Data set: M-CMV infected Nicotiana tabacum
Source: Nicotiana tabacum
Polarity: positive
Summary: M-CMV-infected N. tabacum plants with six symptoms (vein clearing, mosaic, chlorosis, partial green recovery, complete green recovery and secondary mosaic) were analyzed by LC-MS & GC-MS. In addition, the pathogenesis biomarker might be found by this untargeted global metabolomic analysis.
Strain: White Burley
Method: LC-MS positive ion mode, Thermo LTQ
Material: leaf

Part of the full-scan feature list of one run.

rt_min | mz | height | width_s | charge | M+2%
3.92 | 215.1 | 1.9e4 | 4 | - | -
3.92 | 250.2 | 1.7e4 | 2 | - | -
3.92 | 130.1 | 1.6e4 | 33 | - | -
3.92 | 332.3 | 1.5e4 | 3 | - | -
3.92 | 603.1 | 1.2e4 | 5 | - | -
3.92 | 473.4 | 1.1e4 | 8 | - | -
3.92 | 476.5 | 5.4e4 | 2 | - | -
3.92 | 171.2 | 4.7e4 | 3 | - | -
3.93 | 233.1 | 4.6e4 | 2 | - | -
3.93 | 293.4 | 2.9e4 | 3 | - | -
3.93 | 193.2 | 2.1e4 | 3 | - | -
3.93 | 475.5 | 1.5e4 | 7 | - | -
3.94 | 319.1 | 3.6e4 | 2 | - | -
3.94 | 414.3 | 1.7e4 | 2 | - | -
3.94 | 467.6 | 1.6e4 | 3 | - | -
3.94 | 519.2 | 1.6e4 | 3 | - | -
3.94 | 272.2 | 1.4e4 | 6 | - | -
3.94 | 838.4 | 1.1e4 | 5 | - | -
3.94 | 329.3 | 1.1e4 | 7 | - | -
3.95 | 362.2 | 2.8e4 | 2 | - | -
3.95 | 363.2 | 2.1e4 | 2 | - | -
3.95 | 282.2 | 1.4e4 | 2 | - | -
3.95 | 451.3 | 1.3e4 | 2 | - | -
3.95 | 338.4 | 1.1e4 | 5 | - | -
3.95 | 317.3 | 1.3e4 | 2 | - | -
3.95 | 367.3 | 1.1e4 | 4 | - | -
3.96 | 355.3 | 3.6e4 | 2 | - | -
3.96 | 356.3 | 2.8e4 | 2 | - | -
3.96 | 357.3 | 1.9e4 | 2 | - | -
3.96 | 316.3 | 1.6e4 | 2 | - | -
3.96 | 213.1 | 1.5e4 | 10 | - | -
3.96 | 339.4 | 1.4e4 | 3 | - | -
3.96 | 306.1 | 1.3e4 | 3 | - | -
3.96 | 351.2 | 1.2e4 | 4 | - | -
3.97 | 238.2 | 3.5e4 | 2 | - | -
3.97 | 189.1 | 3.1e4 | 2 | - | -
3.97 | 359.3 | 1.8e4 | 2 | - | -
3.97 | 390.5 | 1.6e4 | 6 | - | -
3.97 | 333.3 | 1.5e4 | 3 | - | -
3.97 | 310.2 | 1.3e4 | 3 | - | -
